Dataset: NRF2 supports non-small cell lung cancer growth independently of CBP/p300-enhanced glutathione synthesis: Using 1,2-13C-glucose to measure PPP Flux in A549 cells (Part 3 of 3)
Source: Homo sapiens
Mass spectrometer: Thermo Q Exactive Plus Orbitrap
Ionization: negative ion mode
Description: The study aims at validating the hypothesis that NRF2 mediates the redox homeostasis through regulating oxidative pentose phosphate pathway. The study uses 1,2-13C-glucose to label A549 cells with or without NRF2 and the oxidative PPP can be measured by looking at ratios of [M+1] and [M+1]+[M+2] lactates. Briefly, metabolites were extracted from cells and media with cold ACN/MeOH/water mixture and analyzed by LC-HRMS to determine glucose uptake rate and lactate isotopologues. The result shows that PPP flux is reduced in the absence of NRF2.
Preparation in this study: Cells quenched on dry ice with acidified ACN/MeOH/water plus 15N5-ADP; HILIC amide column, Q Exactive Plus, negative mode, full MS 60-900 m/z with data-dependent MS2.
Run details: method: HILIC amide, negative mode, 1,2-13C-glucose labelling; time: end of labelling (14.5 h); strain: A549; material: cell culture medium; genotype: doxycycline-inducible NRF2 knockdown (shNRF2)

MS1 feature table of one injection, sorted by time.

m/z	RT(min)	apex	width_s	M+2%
212.995	4.43	2.8e5	3	-
240.871	4.43	2.2e5	14	-
141.070	4.43	1.9e5	3	-
205.514	4.43	1.6e5	4	-
240.042	4.43	1.2e5	5	-
169.873	4.43	1.1e5	8	-
285.041	4.43	1.2e6	4	-
241.051	4.43	7.4e5	4	-
213.974	4.43	3.8e5	3	-
169.877	4.43	3.0e5	16	-
283.538	4.43	1.7e5	3	-
249.100	4.43	1.5e5	3	-
130.991	4.43	1.5e5	7	-
131.034	4.43	1.2e5	6	-
297.280	4.43	1.1e5	9	-
121.029	4.44	4.9e5	2	-
167.877	4.44	3.8e5	48	-
153.007	4.44	2.4e5	4	-
381.882	4.44	1.7e5	10	-
82.258	4.44	1.4e5	4	-
242.873	4.44	1.2e5	6	-
407.008	4.44	1.2e5	5	-
113.023	4.44	1.1e5	10	-
269.249	4.44	1.1e5	13	-
218.963	4.44	1.1e5	2	-
351.012	4.44	1.5e6	5	-
205.012	4.44	6.7e5	4	-
314.930	4.44	5.3e5	69	-
378.720	4.44	3.0e5	2	-
206.500	4.44	2.9e5	3	-
398.124	4.44	2.4e5	17	-
121.022	4.44	1.5e5	5	-
252.948	4.44	1.4e5	8	-
112.039	4.44	1.4e5	7	-
456.995	4.44	1.2e5	11	-
363.555	4.44	1.1e5	10	-
125.899	4.45	2.3e5	4	-
100.932	4.45	1.5e5	34	-
184.052	4.45	1.4e5	5	-
137.035	4.45	1.3e5	8	-
159.938	4.45	2.5e5	25	-
237.871	4.45	1.7e5	10	-
248.846	4.45	1.3e5	5	-
242.054	4.45	1.2e5	6	-
193.035	4.45	1.1e5	15	-
96.968	4.45	1.4e6	2	-
172.008	4.45	2.0e5	4	-
386.544	4.45	1.4e5	3	-
60.992	4.45	1.1e5	6	-
146.907	4.46	1.9e5	2	-
133.923	4.46	1.8e5	18	-
276.582	4.46	1.2e5	5	-
295.921	4.46	1.1e5	3	-
116.933	4.47	4.8e5	3	-
417.073	4.47	2.7e5	16	-
371.727	4.47	2.7e5	10	-
557.091	4.47	2.4e5	7	-
234.872	4.47	1.7e5	8	-
345.025	4.47	1.4e5	7	-
131.070	4.47	1.0e5	17	-
342.567	4.47	3.6e5	5	-
244.961	4.48	1.1e5	10	-
123.901	4.48	7.0e5	13	-
355.557	4.48	2.0e5	3	-
248.960	4.48	1.4e5	6	-
379.055	4.48	1.3e5	3	-
95.980	4.48	1.1e5	6	-
242.706	4.49	6.8e5	6	-
376.055	4.49	6.2e5	6	-
115.920	4.49	3.8e5	41	-
730.132	4.49	2.6e5	5	-
557.593	4.49	1.7e5	6	-
343.069	4.49	1.6e5	4	-
367.566	4.49	1.4e5	6	-
249.100	4.49	1.3e5	6	-
504.760	4.49	1.3e5	4	-
462.536	4.49	1.1e5	3	-
116.933	4.50	4.6e5	2	-
116.968	4.50	2.2e5	3	-
116.923	4.50	2.0e5	9	-
62.003	4.50	1.9e5	3	-
164.079	4.50	1.6e5	4	-
320.572	4.50	1.5e5	7	-
141.070	4.50	1.4e5	3	-
228.042	4.50	1.3e5	6	-
194.993	4.50	1.1e5	5	-
202.026	4.50	1.1e5	4	-
366.067	4.50	2.5e5	5	-
376.556	4.50	1.8e5	4	-
271.547	4.50	1.5e5	4	-
389.396	4.50	1.3e5	8	-
125.899	4.50	2.3e5	4	-
298.577	4.50	1.3e5	5	-
362.399	4.51	6.9e5	9	-
243.040	4.51	2.6e5	5	-
265.043	4.51	3.3e5	6	-
376.741	4.51	3.0e5	4	-
103.002	4.51	1.7e5	33	-
382.069	4.52	3.3e5	7	-
378.317	4.52	1.6e5	1	-
